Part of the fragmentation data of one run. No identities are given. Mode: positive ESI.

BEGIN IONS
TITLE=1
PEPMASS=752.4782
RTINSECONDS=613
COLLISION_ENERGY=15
710.1086 16
720.6613 17
720.8570 14
721.2466 17
723.7505 14
726.4617 18
726.6253 17
738.6546 23
741.2666 15
741.8721 16
750.4784 26
750.8870 18
750.9653 26
752.4744 100
END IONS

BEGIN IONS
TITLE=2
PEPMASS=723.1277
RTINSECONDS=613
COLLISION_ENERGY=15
486.6689 56
645.4130 44
671.5521 43
675.0774 47
693.8616 46
697.4257 39
712.0270 58
712.2593 65
712.2878 64
712.4395 52
712.4528 45
714.4361 43
716.4709 40
723.1270 100
END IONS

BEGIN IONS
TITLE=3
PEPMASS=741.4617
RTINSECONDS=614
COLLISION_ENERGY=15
418.2452 4
554.9313 4
570.0927 3
625.1247 4
680.7064 4
704.9331 4
709.2465 3
709.4387 5
718.9445 3
729.3748 4
736.5120 5
739.4648 5
739.6514 4
741.4625 100
END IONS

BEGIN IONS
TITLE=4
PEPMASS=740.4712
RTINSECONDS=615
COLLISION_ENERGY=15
89.0600 66
179.1194 38
613.3828 38
654.7465 51
663.3965 49
709.4335 39
715.2374 48
716.7879 51
722.4459 47
725.2308 47
731.4674 48
732.6334 38
733.5813 40
740.4630 100
END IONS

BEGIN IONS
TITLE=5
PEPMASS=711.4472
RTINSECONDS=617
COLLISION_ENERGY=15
305.9492 34
519.3115 31
536.1612 24
544.6730 24
548.3500 24
595.3561 31
626.5752 29
660.7435 37
672.9104 24
694.4265 29
709.4809 24
709.9383 54
711.4374 100
711.4503 75
END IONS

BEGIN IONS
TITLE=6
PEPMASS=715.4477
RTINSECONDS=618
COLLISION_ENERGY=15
445.5234 13
456.2820 18
598.1938 16
603.9658 15
606.8646 12
607.6176 20
616.7877 13
665.6273 12
694.7755 14
703.2408 15
705.1063 14
707.4305 12
707.5798 14
715.4395 100
END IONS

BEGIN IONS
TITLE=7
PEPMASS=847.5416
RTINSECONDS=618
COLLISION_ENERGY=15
523.8182 19
763.4780 21
774.9839 19
790.6047 18
799.5052 18
800.5058 24
808.0093 24
815.1285 17
815.6800 19
817.7255 17
833.1094 21
842.5583 20
847.5377 100
847.5511 42
END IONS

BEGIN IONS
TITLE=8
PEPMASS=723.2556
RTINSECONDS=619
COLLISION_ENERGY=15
516.7071 46
558.3490 86
559.4992 45
659.8049 41
662.4067 100
668.2129 44
675.4091 45
691.4391 43
697.4391 69
703.2269 59
711.7812 50
712.2408 45
718.4499 74
721.6086 44
END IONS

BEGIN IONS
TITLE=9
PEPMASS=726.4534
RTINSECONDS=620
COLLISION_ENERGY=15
550.3312 17
603.8979 20
673.3243 18
694.7607 30
694.8204 17
694.9276 25
699.0204 18
712.0446 20
712.4521 20
712.4660 18
715.2783 26
716.6176 25
724.7911 19
726.4463 100
END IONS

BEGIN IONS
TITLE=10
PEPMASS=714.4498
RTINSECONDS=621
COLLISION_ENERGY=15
271.1485 67
459.2898 77
515.9954 86
542.4295 78
615.8002 82
667.5474 76
687.2674 94
693.3021 80
694.0306 75
702.2641 100
703.8465 78
705.6023 69
705.9432 82
708.1825 75
END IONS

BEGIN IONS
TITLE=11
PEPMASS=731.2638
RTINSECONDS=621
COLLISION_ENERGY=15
424.5154 58
535.5443 63
620.8387 61
661.2763 67
677.7499 97
702.0749 62
702.1107 71
706.2507 66
707.5827 89
712.3270 71
717.2802 100
720.7422 59
721.0004 60
731.2719 80
END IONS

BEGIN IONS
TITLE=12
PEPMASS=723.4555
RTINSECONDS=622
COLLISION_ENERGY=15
518.3354 9
538.0139 14
607.3778 10
642.2560 10
688.6353 10
692.0469 15
702.0935 12
703.0455 10
703.8470 10
710.1932 9
712.2364 13
721.8269 12
721.8539 9
723.4565 100
END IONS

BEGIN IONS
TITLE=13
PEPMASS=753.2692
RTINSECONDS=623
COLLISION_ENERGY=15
487.7914 9
650.4010 8
694.4281 9
704.0356 9
711.9420 13
721.4468 8
726.4552 15
726.6132 11
732.0768 8
741.2874 13
743.7878 10
745.3209 8
751.7498 11
753.2713 100
END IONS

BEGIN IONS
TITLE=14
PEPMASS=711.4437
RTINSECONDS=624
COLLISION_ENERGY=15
445.2761 25
552.3430 19
560.3342 24
675.5435 22
684.3028 19
687.9329 18
694.3829 18
694.4382 29
701.1452 35
703.8505 23
705.6432 18
706.8780 44
709.6238 18
711.4402 100
END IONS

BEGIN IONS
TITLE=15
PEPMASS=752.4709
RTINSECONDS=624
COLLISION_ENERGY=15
638.4012 40
674.2150 32
690.7248 37
698.9940 46
717.0098 32
724.0597 50
726.4532 35
730.7158 41
731.2857 35
737.4666 37
741.2665 45
741.4468 61
741.4675 52
752.4669 100
END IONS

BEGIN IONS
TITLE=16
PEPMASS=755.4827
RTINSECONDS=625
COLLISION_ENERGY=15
535.1279 15
604.3597 15
701.0161 25
720.2113 15
721.4524 16
723.6509 15
723.7903 15
726.4558 23
729.6058 18
732.7972 16
744.0753 19
744.2659 26
748.1333 29
755.4734 100
END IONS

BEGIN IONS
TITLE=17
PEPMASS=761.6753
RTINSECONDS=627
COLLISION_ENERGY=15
184.0731 29
458.0301 11
656.2198 10
706.4388 9
726.4391 8
733.1171 10
734.7421 10
739.1243 9
747.6648 9
750.0669 8
750.8848 9
759.9684 9
761.6685 31
761.6816 100
END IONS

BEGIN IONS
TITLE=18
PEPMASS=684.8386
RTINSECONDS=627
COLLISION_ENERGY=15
466.0821 95
493.0562 58
514.5707 64
568.3453 67
569.3638 93
591.0253 66
635.3871 58
641.5749 66
659.0189 66
659.4136 76
662.7266 86
663.4064 86
668.0920 62
675.9050 100
END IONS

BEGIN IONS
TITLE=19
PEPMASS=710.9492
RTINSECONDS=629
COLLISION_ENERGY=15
475.1026 46
655.2092 55
667.9155 46
676.6226 47
677.0166 75
677.4228 51
680.3780 48
695.2514 65
696.4266 57
696.7711 44
697.0447 56
697.2495 100
702.9498 67
710.9496 64
END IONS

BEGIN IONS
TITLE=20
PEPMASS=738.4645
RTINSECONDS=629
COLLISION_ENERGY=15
402.9147 13
564.6834 13
670.6816 11
695.6697 11
696.8969 13
714.1518 15
716.6994 11
722.3599 16
726.4485 11
726.8605 12
728.7383 19
736.7848 11
738.4577 100
738.4742 38
END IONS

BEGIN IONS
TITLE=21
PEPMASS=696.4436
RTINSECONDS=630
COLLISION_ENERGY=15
423.4398 61
452.2850 59
537.5290 49
573.8469 52
591.3693 51
644.7122 85
660.4052 74
676.1837 51
681.1364 58
682.8149 51
685.6273 100
687.2573 51
687.9366 59
694.8448 57
END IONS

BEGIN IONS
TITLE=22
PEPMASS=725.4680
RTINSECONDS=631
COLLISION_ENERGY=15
504.9642 60
670.2480 64
680.1071 96
688.6328 67
697.4321 76
704.4389 96
704.4520 64
708.7010 60
712.8624 58
714.4344 100
716.7698 57
722.4038 64
723.8575 93
723.8724 68
END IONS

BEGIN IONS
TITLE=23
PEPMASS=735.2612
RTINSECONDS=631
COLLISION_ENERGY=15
89.0598 9
516.5165 9
527.7427 8
657.2012 8
699.1826 8
706.9277 12
709.4277 12
717.4464 9
718.2368 10
726.1307 13
733.4566 10
733.6238 8
735.2610 100
735.2722 31
END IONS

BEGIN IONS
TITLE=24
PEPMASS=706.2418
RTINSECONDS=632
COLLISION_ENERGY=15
267.7684 12
271.7464 11
617.3651 13
644.7565 11
650.4124 18
670.5584 12
678.9218 11
685.5586 11
694.9260 14
696.3318 14
697.4288 11
699.2834 11
700.4223 15
706.2407 100
END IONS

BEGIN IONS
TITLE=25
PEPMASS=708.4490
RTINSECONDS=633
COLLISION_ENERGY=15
483.3085 44
589.1171 41
664.8220 41
674.4193 47
687.9259 40
695.0981 49
695.6377 40
697.0362 100
697.4417 42
697.4514 43
697.8472 68
701.7152 54
701.8433 38
708.4403 41
END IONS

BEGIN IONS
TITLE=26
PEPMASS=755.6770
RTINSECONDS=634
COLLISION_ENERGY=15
184.0741 89
635.9053 28
714.1599 45
718.9430 27
728.7819 49
729.8538 27
730.4621 28
732.3049 27
743.4784 52
744.0624 26
746.1253 55
752.4905 28
755.6675 52
755.6848 100
END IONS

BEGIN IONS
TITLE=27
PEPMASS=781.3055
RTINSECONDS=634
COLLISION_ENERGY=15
610.9791 50
711.1401 63
726.2560 52
735.7939 55
736.0485 64
747.0596 62
751.1345 71
755.4600 62
759.1520 59
765.6475 100
767.8713 64
774.6511 49
779.6957 93
781.3096 79
END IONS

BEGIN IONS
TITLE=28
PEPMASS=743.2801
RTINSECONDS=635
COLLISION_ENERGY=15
417.2605 75
623.1124 52
643.1786 54
647.4026 73
661.6911 53
706.3284 65
729.8439 82
731.9474 50
736.5233 52
741.2998 53
741.4587 75
741.5618 61
741.6079 100
741.6993 67
END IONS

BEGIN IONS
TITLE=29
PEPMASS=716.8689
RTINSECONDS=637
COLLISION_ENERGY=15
460.7769 56
482.0534 86
495.3047 63
622.3884 60
648.1523 61
679.8798 58
682.1312 58
687.5901 56
689.5887 64
693.2858 100
693.7374 66
705.1010 61
707.2647 71
716.8610 70
END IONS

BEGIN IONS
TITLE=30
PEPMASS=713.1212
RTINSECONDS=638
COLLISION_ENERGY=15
548.7244 56
583.8732 65
633.3801 66
634.7224 60
654.0553 76
672.9317 100
682.4238 76
682.5722 84
689.7705 65
689.9300 81
697.0475 92
702.4172 56
704.0920 63
706.6883 76
END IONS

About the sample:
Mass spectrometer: Waters SYNAPT G2-S
